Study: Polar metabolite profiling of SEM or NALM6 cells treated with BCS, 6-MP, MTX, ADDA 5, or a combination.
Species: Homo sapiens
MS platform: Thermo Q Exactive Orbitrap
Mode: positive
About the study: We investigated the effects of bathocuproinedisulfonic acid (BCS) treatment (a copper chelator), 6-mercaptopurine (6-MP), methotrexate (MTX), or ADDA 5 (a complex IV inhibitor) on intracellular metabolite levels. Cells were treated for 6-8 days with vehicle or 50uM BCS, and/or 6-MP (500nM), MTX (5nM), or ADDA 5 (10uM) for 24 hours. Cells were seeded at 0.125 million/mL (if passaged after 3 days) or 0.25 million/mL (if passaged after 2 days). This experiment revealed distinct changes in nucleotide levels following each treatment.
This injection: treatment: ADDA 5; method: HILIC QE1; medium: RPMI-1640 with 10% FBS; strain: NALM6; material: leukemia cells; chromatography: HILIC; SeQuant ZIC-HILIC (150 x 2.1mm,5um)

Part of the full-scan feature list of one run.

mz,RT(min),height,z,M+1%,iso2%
346.076,9.90,6.2e4,-,-,-
124.049,9.93,3.0e5,-,-,-
124.071,9.93,1.4e5,-,-,-
396.113,9.93,4.3e4,-,-,-
144.138,9.96,1.6e5,-,-,-
143.154,9.96,1.0e5,-,-,-
116.107,9.96,8.7e4,-,-,-
95.060,9.96,8.0e4,-,-,-
88.112,9.96,7.6e4,-,-,-
161.082,9.96,7.3e4,-,-,-
89.071,9.96,6.8e4,-,-,-
214.180,9.96,6.2e4,-,-,-
97.039,9.96,5.8e4,-,-,-
507.259,9.96,5.8e4,-,-,-
180.044,9.96,5.2e4,-,-,-
112.095,9.96,5.2e4,-,-,-
120.055,9.96,5.0e4,-,-,-
91.050,9.96,4.4e4,-,-,-
518.256,9.98,4.6e5,1,34,-
484.129,9.98,3.3e5,1,24,-
435.219,9.98,3.1e5,-,-,-
721.506,9.98,2.9e5,-,-,-
438.220,9.98,2.5e5,-,-,-
386.162,9.98,1.8e5,-,-,-
370.167,9.98,1.7e5,-,-,-
461.358,9.98,1.6e5,-,-,-
210.196,9.98,1.3e5,-,-,-
467.101,9.98,1.3e5,-,-,-
503.230,9.98,1.0e5,-,-,-
445.177,9.98,9.3e4,-,-,-
452.245,9.98,7.7e4,-,-,-
164.128,9.98,7.2e4,-,-,-
189.196,9.98,6.9e4,-,-,-
309.226,9.98,5.1e4,-,-,-
150.997,10.01,1.6e5,-,-,-
342.043,10.01,1.3e5,-,-,-
117.066,10.01,9.0e4,-,-,-
345.042,10.01,8.5e4,-,-,-
152.047,10.01,7.2e4,-,-,-
173.201,10.01,7.1e4,-,-,-
420.318,10.01,5.8e4,-,-,-
187.071,10.01,5.6e4,-,-,-
122.071,10.01,5.4e4,-,-,-
238.090,10.01,5.2e4,-,-,-
415.008,10.01,4.9e4,-,-,-
202.108,10.04,1.0e5,-,-,-
393.102,10.04,6.3e4,-,-,-
196.017,10.04,4.4e4,-,-,-
192.076,10.06,4.7e4,-,-,-
261.072,10.09,1.3e5,-,-,-
161.055,10.09,1.1e5,-,-,-
341.090,10.09,9.4e4,-,-,-
196.006,10.09,9.3e4,-,-,-
405.113,10.09,7.3e4,-,-,-
172.141,10.09,6.8e4,-,-,-
433.094,10.09,6.2e4,-,-,-
215.102,10.09,5.7e4,-,-,-
313.066,10.09,5.6e4,-,-,-
364.087,10.09,4.7e4,-,-,-
305.048,10.09,4.4e4,-,-,-
252.992,10.12,4.9e5,-,-,-
318.081,10.12,2.9e5,-,-,-
459.074,10.12,1.2e5,-,-,-
152.016,10.12,8.5e4,-,-,-
363.103,10.12,6.6e4,-,-,-
308.097,10.14,4.3e5,-,-,-
268.966,10.14,8.8e4,-,-,-
385.037,10.14,8.1e4,-,-,-
447.018,10.17,3.1e5,-,-,-
458.022,10.17,3.1e5,-,-,-
274.055,10.17,1.7e5,-,-,-
469.000,10.17,1.4e5,-,-,-
348.055,10.17,1.4e5,-,-,-
482.996,10.17,1.3e5,-,-,-
446.022,10.17,9.4e4,-,-,-
408.113,10.17,8.2e4,-,-,-
212.065,10.17,6.1e4,-,-,-
335.059,10.20,6.1e4,-,-,-
85.076,10.23,1.1e5,-,-,-
100.082,10.23,9.0e4,-,-,-
410.122,10.23,8.5e4,-,-,-
320.097,10.23,8.3e4,-,-,-
406.097,10.23,8.3e4,-,-,-
365.069,10.23,6.0e4,-,-,-
340.087,10.25,6.1e5,-,-,-
529.986,10.25,4.5e5,-,-,-
191.066,10.25,3.3e5,-,-,-
476.033,10.25,3.1e5,-,-,-
589.043,10.25,2.2e5,-,-,-
403.118,10.25,2.2e5,1,29,-
167.154,10.25,1.7e5,-,-,-
441.066,10.25,1.6e5,-,-,-
337.030,10.25,1.6e5,-,-,-
180.050,10.25,1.4e5,-,-,-
282.081,10.25,1.4e5,-,-,-
554.011,10.25,1.3e5,-,-,-
370.097,10.25,1.2e5,-,-,-
310.076,10.25,1.1e5,-,-,-
444.079,10.25,9.9e4,-,-,-
426.068,10.25,9.6e4,-,-,-
